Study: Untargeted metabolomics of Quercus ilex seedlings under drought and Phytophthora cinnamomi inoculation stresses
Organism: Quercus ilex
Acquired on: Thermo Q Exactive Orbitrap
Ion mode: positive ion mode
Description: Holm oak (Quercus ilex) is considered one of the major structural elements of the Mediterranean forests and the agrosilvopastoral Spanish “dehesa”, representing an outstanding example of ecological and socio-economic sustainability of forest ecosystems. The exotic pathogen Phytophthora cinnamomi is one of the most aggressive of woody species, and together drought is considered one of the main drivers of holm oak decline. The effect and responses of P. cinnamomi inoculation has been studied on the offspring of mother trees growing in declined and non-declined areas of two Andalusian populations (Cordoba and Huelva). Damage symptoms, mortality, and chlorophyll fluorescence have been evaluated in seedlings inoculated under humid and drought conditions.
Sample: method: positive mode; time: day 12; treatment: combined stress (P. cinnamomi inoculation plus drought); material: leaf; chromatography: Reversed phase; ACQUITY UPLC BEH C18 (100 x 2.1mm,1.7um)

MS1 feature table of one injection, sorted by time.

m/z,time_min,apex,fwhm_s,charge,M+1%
581.2197,5.31,1.7e6,4,-,-
399.1408,5.31,1.5e6,4,-,-
391.1745,5.31,9.9e5,4,-,-
223.0936,5.32,5.8e6,3,-,-
353.1566,5.32,4.4e6,7,-,-
275.0910,5.32,3.5e6,3,-,-
571.1988,5.32,2.1e6,3,-,-
489.2303,5.32,2.1e6,4,1,26
487.1780,5.32,2.0e6,4,-,-
215.1277,5.32,1.5e6,3,-,-
465.1361,5.32,1.1e6,7,-,-
179.1064,5.34,8.0e6,3,-,-
167.1064,5.34,7.5e6,9,1,9
214.1434,5.34,2.1e6,3,-,-
95.0853,5.34,2.0e6,4,-,-
235.0728,5.34,1.2e6,3,-,-
523.3458,5.34,1.0e6,3,-,-
501.1935,5.34,9.6e5,11,-,-
406.1490,5.35,5.6e6,4,-,-
223.0597,5.35,3.8e6,3,-,-
348.7722,5.35,2.9e6,3,2,42
451.1954,5.35,2.2e6,2,-,-
383.1308,5.35,1.6e6,3,-,-
359.7631,5.35,1.6e6,3,-,-
317.0288,5.35,1.2e6,4,-,-
451.0865,5.35,1.2e6,3,-,-
439.1569,5.35,1.1e6,3,-,-
545.1989,5.35,9.1e5,5,-,-
212.1279,5.36,8.4e6,3,-,-
177.0907,5.36,8.2e6,4,-,-
211.1301,5.36,6.8e6,4,1,10
195.1014,5.36,3.4e6,3,-,-
171.1376,5.36,2.8e6,4,-,-
505.2035,5.36,2.0e6,3,-,-
455.1880,5.36,1.6e6,5,-,-
303.0131,5.38,9.0e6,4,1,17
142.1225,5.38,4.0e6,4,-,-
457.0371,5.38,3.1e6,4,1,19
181.1220,5.38,2.9e6,5,-,-
331.1535,5.38,2.5e6,6,1,22
542.2046,5.38,1.7e6,3,-,-
452.0813,5.38,1.3e6,4,-,-
327.1434,5.38,9.4e5,11,-,-
267.1563,5.39,9.1e6,4,1,15
355.1723,5.39,5.5e6,3,1,19
401.1566,5.39,4.3e6,4,-,-
605.2196,5.39,3.2e6,3,-,-
211.1689,5.39,3.1e6,3,-,-
267.1223,5.39,2.5e6,3,-,-
364.1961,5.39,2.4e6,3,-,-
183.1014,5.39,2.1e6,4,-,-
600.2642,5.39,1.9e6,3,-,-
433.1677,5.39,1.4e6,4,-,-
350.2168,5.39,1.4e6,4,-,-
387.2008,5.39,1.2e6,4,-,-
167.1428,5.39,1.1e6,4,-,-
395.1307,5.39,9.6e5,5,-,-
662.2223,5.40,6.3e6,4,1,37
225.1093,5.40,5.5e6,3,-,-
527.1364,5.40,4.6e6,3,-,-
145.0857,5.40,2.2e6,5,-,-
335.1332,5.40,2.0e6,4,-,-
522.1811,5.40,1.8e6,3,-,-
203.1275,5.40,1.5e6,4,-,-
185.1172,5.40,1.4e6,5,-,-
593.2198,5.40,1.0e6,6,-,-
349.1488,5.40,1.0e6,3,-,-
107.0853,5.42,7.9e6,2,-,-
503.2091,5.42,7.8e6,5,1,26
227.1637,5.42,5.6e6,5,-,-
473.1626,5.42,1.8e6,3,-,-
189.0882,5.42,1.7e6,3,-,-
391.1746,5.42,1.2e6,3,-,-
481.2274,5.42,1.1e6,5,-,-
431.1670,5.43,4.4e6,3,-,-
501.1935,5.43,1.8e6,4,1,34
425.1776,5.43,1.5e6,3,-,-
441.1725,5.43,1.5e6,3,-,-
244.1217,5.44,9.5e6,3,2,27
412.2170,5.44,8.9e6,3,-,-
171.1165,5.44,7.3e6,4,1,14
309.1007,5.44,7.2e6,4,1,16
584.4373,5.44,5.0e6,3,1,39
93.0697,5.44,4.6e6,4,-,-
292.7222,5.44,3.5e6,3,2,36
165.1271,5.44,2.9e6,4,-,-
467.1517,5.44,2.6e6,6,-,-
584.2692,5.44,2.5e6,3,-,-
108.0567,5.44,2.0e6,3,-,-
493.2271,5.44,1.9e6,4,-,-
293.1228,5.44,1.8e6,4,-,-
341.1268,5.44,1.8e6,3,-,-
475.2169,5.44,1.7e6,4,-,-
131.0853,5.44,1.5e6,4,-,-
325.1492,5.44,1.0e6,3,-,-
583.2142,5.44,9.9e5,6,-,-
109.1010,5.45,9.3e6,5,1,10
121.1009,5.45,8.2e6,4,-,-
177.1271,5.45,7.5e6,4,1,15
179.1427,5.45,6.5e6,4,1,11
